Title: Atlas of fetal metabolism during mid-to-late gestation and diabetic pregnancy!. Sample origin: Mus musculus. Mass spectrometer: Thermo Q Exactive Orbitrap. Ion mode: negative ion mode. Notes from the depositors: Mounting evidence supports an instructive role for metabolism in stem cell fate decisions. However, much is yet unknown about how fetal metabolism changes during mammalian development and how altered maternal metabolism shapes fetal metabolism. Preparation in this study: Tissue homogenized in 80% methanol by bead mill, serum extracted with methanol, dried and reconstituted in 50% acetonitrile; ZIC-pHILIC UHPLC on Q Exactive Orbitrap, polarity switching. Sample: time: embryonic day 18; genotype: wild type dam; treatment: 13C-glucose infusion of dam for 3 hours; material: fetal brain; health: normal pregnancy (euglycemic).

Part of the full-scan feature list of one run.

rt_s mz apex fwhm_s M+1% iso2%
1072 336.808 2.7e4 35 - -
1072 182.979 2.2e4 56 - -
1072 392.774 2.0e4 31 - -
1072 324.856 1.8e4 42 - -
1072 498.736 1.7e4 39 - -
1072 496.755 1.5e4 28 - -
1072 403.922 1.4e4 14 - -
1072 354.818 1.3e4 24 - -
1072 270.848 1.3e4 31 - -
1072 458.800 1.3e4 39 - -
1072 94.982 1.2e4 36 - -
1076 254.862 6.0e4 38 - -
1076 360.825 3.4e4 28 - -
1076 380.822 2.8e4 42 - -
1076 266.892 1.9e4 25 - -
1076 442.768 1.7e4 38 - -
1076 365.966 1.4e4 28 - -
1076 482.762 1.3e4 25 - -
1076 354.830 1.2e4 32 - -
1076 190.891 1.2e4 32 - -
1079 278.877 4.2e4 28 - -
1079 298.876 3.3e4 76 - -
1079 376.799 2.8e4 35 - -
1079 426.808 1.4e4 28 - -
1079 256.863 1.4e4 25 - -
1083 326.851 8.1e4 28 - -
1083 182.897 7.3e4 81 - -
1083 210.925 6.0e4 35 - -
1083 216.930 5.4e4 32 - -
1083 320.833 3.1e4 28 - -
1083 282.903 2.2e4 43 - -
1083 426.794 2.2e4 25 - -
1083 103.998 1.9e4 330 - -
1083 338.844 1.5e4 25 - -
1083 192.915 1.5e4 43 - -
1083 386.826 1.3e4 18 - -
1083 280.875 1.3e4 18 - -
1083 101.980 1.2e4 32 - -
1083 328.849 1.2e4 25 - -
1083 374.819 1.2e4 18 - -
1086 270.893 6.2e4 36 - -
1086 222.910 3.2e4 32 - -
1086 366.843 2.7e4 29 - -
1086 250.918 2.3e4 36 - -
1086 174.917 1.7e4 46 - -
1086 292.874 1.6e4 43 - -
1086 432.815 1.5e4 28 - -
1086 352.841 1.4e4 57 - -
1090 244.905 1.3e5 46 - -
1090 238.888 6.9e4 49 - -
1090 344.851 3.2e4 57 - -
1090 330.859 2.8e4 57 - -
1090 322.871 1.7e4 43 - -
1090 178.902 1.6e4 195 - -
1090 410.822 1.6e4 32 - -
1090 240.921 1.5e4 32 - -
1090 327.985 1.3e4 64 - -
1090 196.931 1.3e4 36 - -
1090 287.992 1.2e4 36 - -
1093 288.895 3.2e4 288 - -
1093 370.852 2.8e4 53 - -
1093 304.860 2.2e4 57 - -
1093 182.999 2.0e4 49 - -
1093 350.870 1.9e4 53 - -
1093 392.834 1.7e4 82 - -
1093 310.885 1.2e4 39 - -
1093 442.829 1.2e4 43 - -
1097 310.877 5.5e4 61 - -
1097 240.889 1.2e4 46 - -
1101 117.927 2.1e4 39 - -
1101 123.945 2.0e4 21 - -
1101 105.935 2.0e4 39 - -
1104 182.991 7.3e4 61 - -
1104 143.914 2.1e4 28 - -
1104 416.840 1.1e4 46 - -
1111 300.916 1.2e4 257 - -
1115 228.931 9.3e4 194 - -
1118 188.938 1.6e5 301 - -
1118 140.977 9.1e4 305 - -
1118 154.946 3.1e4 43 - -
1118 184.930 2.0e4 32 - -
1118 184.951 1.7e4 43 - -
1118 260.923 1.6e4 264 - -
1122 166.956 7.0e4 305 - -
1122 266.929 1.9e4 274 - -
1122 224.915 1.5e4 163 - -
1125 184.967 1.1e5 322 - -
1125 158.943 2.1e4 253 - -
1129 184.895 2.1e4 71 - -
1129 78.958 1.5e4 306 - -
1129 224.947 1.1e4 271 - -
1132 182.899 6.7e4 21 - -
1132 181.958 1.3e4 284 - -
1136 206.949 6.6e4 305 - -
1136 200.956 5.8e4 278 - -
1136 336.867 3.3e4 308 - -
1136 294.903 2.9e4 184 - -
1140 342.872 1.1e4 205 - -
1143 325.184 1.4e4 173 - -
1147 171.959 1.4e4 160 - -
1147 182.979 1.3e4 82 - -
1150 162.959 3.4e4 201 - -
1150 312.901 1.7e4 222 - -
1150 95.004 1.7e4 103 - -
1150 288.886 1.5e4 284 - -
1154 182.988 6.8e4 78 - -
1154 354.878 6.0e4 290 20 -
1154 316.892 1.1e4 288 - -
1157 182.936 8.4e4 57 - -
1157 184.933 2.7e4 71 - -
1157 185.028 2.3e4 103 - -
1157 94.969 1.7e4 71 - -
1161 320.890 1.7e4 225 - -
1164 272.929 1.2e4 271 - -
1168 294.911 3.8e4 284 - -
1175 276.901 2.1e4 271 - -
1175 315.885 1.9e4 256 - -
1175 96.959 1.3e4 347 - -
1178 206.937 1.5e4 284 - -
1178 394.859 1.5e4 284 - -
1178 189.958 1.1e4 281 - -
1182 118.950 1.7e4 260 - -
1182 165.942 1.6e4 281 - -
1189 160.964 2.7e4 278 - -
1189 238.948 1.5e4 271 - -
1203 300.904 1.6e4 280 - -
1203 352.894 1.3e4 194 - -
1207 120.971 1.8e5 492 - -
1207 254.919 1.7e5 287 - -
1207 182.955 5.4e4 117 - -
1207 388.853 1.9e4 299 - -
1207 447.995 1.1e4 255 - -
1211 234.944 3.0e4 281 - -
1211 192.975 2.0e4 270 - -
1211 410.835 1.3e4 285 - -
1214 94.970 1.4e4 43 - -
1217 251.947 3.4e4 290 - -
1217 372.876 2.2e4 280 37 27
1217 248.927 1.1e4 267 - -
1221 178.974 2.8e4 285 - -
1221 182.943 1.3e4 35 - -
1224 182.896 6.8e4 42 - -
1224 276.926 2.1e4 260 - -
1228 232.936 1.6e4 287 - -
1228 256.916 1.5e4 284 - -
1231 255.918 2.0e4 291 - -
1235 183.029 7.6e4 50 - -
1235 182.998 2.1e4 67 - -
1235 95.004 1.6e4 145 - -
1242 182.991 7.2e4 32 - -
1246 182.938 5.4e4 25 - -
1246 312.909 2.4e4 235 - -
1246 296.882 1.6e4 292 - -
1246 268.920 1.4e4 224 - -
1246 208.953 1.1e4 267 - -
1249 154.959 7.1e4 291 - -
1249 258.947 1.3e4 271 - -
1249 75.993 1.3e4 306 - -
1249 192.919 1.2e4 274 - -
1253 292.916 2.4e4 256 - -
1253 185.028 2.1e4 42 - -
1256 182.988 7.0e4 25 - -
1256 184.932 2.7e4 94 - -
1256 370.892 1.7e4 235 - -
1259 194.951 1.4e5 281 - -
1259 183.028 6.1e4 21 - -
1259 332.896 4.6e4 290 - -
1259 176.941 2.7e4 278 - -
1259 133.017 1.7e4 312 - -
1263 154.971 4.6e4 271 - -
1263 212.950 2.7e4 267 - -
1263 173.969 1.6e4 278 - -
1267 182.939 3.5e4 21 - -
1267 141.965 1.7e4 284 - -
1270 134.984 6.3e4 281 - -
1270 182.955 5.6e4 172 - -
1270 182.956 5.6e4 52 - -
1270 194.964 2.0e4 267 - -
1274 183.029 8.2e4 35 - -
1274 232.949 2.8e4 264 - -
1274 182.997 2.4e4 70 - -
1274 123.945 2.3e4 14 - -
1274 143.914 1.5e4 21 - -
1277 252.943 3.0e4 287 - -
1277 328.887 2.0e4 267 - -
1277 272.916 1.9e4 235 - -
1280 182.896 6.4e4 28 - -
1284 182.980 1.6e4 77 - -
1284 182.943 1.3e4 59 - -
1294 234.932 2.1e4 294 - -
1294 182.927 1.4e4 63 - -
1298 152.982 3.5e4 270 - -
1298 254.930 2.2e4 267 - -
1308 348.861 1.9e4 252 - -
1308 350.894 1.4e4 231 - -
1312 182.989 6.9e4 24 - -
1315 174.966 1.2e4 271 - -
1326 198.949 2.2e4 278 - -
1329 216.915 1.6e4 118 - -
1333 182.991 7.6e4 108 - -
